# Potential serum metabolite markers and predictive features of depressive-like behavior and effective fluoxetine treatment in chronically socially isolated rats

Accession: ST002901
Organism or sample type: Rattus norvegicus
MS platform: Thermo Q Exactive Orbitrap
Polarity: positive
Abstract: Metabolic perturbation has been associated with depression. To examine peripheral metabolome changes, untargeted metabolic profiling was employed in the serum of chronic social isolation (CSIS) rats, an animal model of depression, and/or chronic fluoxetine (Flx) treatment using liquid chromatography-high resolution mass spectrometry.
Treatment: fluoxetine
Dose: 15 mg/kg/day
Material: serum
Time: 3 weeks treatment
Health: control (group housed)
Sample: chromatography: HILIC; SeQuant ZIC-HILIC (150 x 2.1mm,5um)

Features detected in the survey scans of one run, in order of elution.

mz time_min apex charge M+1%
98.0956 9.73 6.8e5 - -
112.1118 9.73 3.4e5 - -
247.1281 9.78 5.0e5 - -
140.1067 9.78 4.4e5 - -
223.9877 9.78 2.0e5 - -
413.1366 9.84 1.1e6 - -
230.0461 9.84 1.2e5 - -
344.0399 9.84 9.4e4 - -
446.0518 9.89 4.7e5 - -
245.1600 9.89 4.4e5 - -
874.0697 9.89 3.0e5 - -
79.2283 9.89 2.0e5 - -
871.0729 9.89 1.8e5 - -
395.0461 9.89 1.6e5 - -
876.0676 9.89 1.6e5 - -
79.0063 9.89 1.5e5 - -
821.0672 9.89 1.5e5 - -
551.0597 9.95 5.3e5 - -
550.0609 9.95 3.6e5 - -
872.0734 9.95 2.6e5 - -
301.2111 10.00 1.2e6 - -
84.0805 10.05 1.6e6 - -
156.0740 10.05 1.2e6 - -
275.1958 10.05 1.1e6 - -
160.0753 10.05 1.0e6 - -
164.0699 10.05 1.0e6 - -
295.1281 10.05 5.1e5 - -
128.0702 10.05 4.8e5 - -
144.0802 10.05 4.5e5 - -
118.1008 10.16 8.0e5 - -
118.0516 10.16 5.6e5 - -
83.0577 10.16 5.2e5 - -
157.0968 10.21 4.8e5 - -
174.1119 10.21 3.6e5 - -
160.0354 10.21 3.0e5 - -
486.1948 10.21 1.8e5 - -
116.0643 10.26 1.4e6 - -
116.0624 10.26 8.4e5 - -
312.1098 10.26 3.1e5 - -
124.0885 10.26 2.3e5 - -
525.3726 10.26 1.8e5 - -
182.9848 10.37 1.4e6 - -
456.1851 10.37 9.2e5 1 27
74.0963 10.37 7.5e5 1 7
72.0807 10.37 6.6e5 - -
158.0808 10.37 6.4e5 - -
83.0627 10.37 5.8e5 - -
138.9950 10.37 4.7e5 - -
154.9898 10.37 4.5e5 - -
104.0739 10.37 3.7e5 - -
148.0965 10.37 3.4e5 - -
197.0003 10.37 3.2e5 - -
212.0946 10.37 2.9e5 - -
297.1436 10.37 1.8e5 - -
124.0390 10.37 1.6e5 - -
180.0215 10.37 1.5e5 - -
521.3418 10.37 1.3e5 - -
813.6779 10.37 5.2e4 - -
67.0291 10.37 5.1e4 - -
172.0964 10.37 4.9e4 - -
127.0499 10.43 1.6e6 1 6
245.1489 10.43 1.0e6 1 16
123.0550 10.43 7.3e5 - -
132.0652 10.43 6.6e5 - -
79.0289 10.43 4.4e5 - -
90.0548 10.43 4.4e5 - -
134.0808 10.43 4.3e5 - -
88.0391 10.43 3.8e5 - -
108.0680 10.43 3.7e5 - -
106.0861 10.43 2.4e5 - -
758.5667 10.43 2.0e5 1 46
195.1224 10.43 1.9e5 - -
204.1226 10.43 1.4e5 - -
141.0656 10.43 1.3e5 - -
342.3356 10.43 9.5e4 - -
216.1337 10.43 8.6e4 - -
786.5981 10.43 8.6e4 - -
142.0859 10.43 8.5e4 - -
129.1019 10.43 7.5e4 - -
76.0756 10.43 7.3e4 - -
79.0415 10.43 6.7e4 - -
811.6009 10.43 4.8e4 - -
126.0660 10.43 4.8e4 - -
85.0840 10.43 4.3e4 - -
144.0806 10.43 3.6e4 - -
64.0159 10.48 8.1e5 - -
280.1382 10.48 8.0e5 - -
105.0421 10.48 6.0e5 - -
86.0598 10.48 4.4e5 - -
88.0755 10.48 4.0e5 - -
262.1277 10.48 3.7e5 1 9
79.9895 10.48 2.6e5 - -
216.1225 10.48 2.0e5 - -
213.1230 10.48 8.5e4 - -
204.1338 10.48 7.3e4 - -
218.1381 10.48 6.9e4 - -
175.1073 10.48 6.3e4 - -
77.0911 10.48 4.5e4 - -
156.1380 10.48 4.2e4 - -
176.1132 10.48 3.7e4 - -
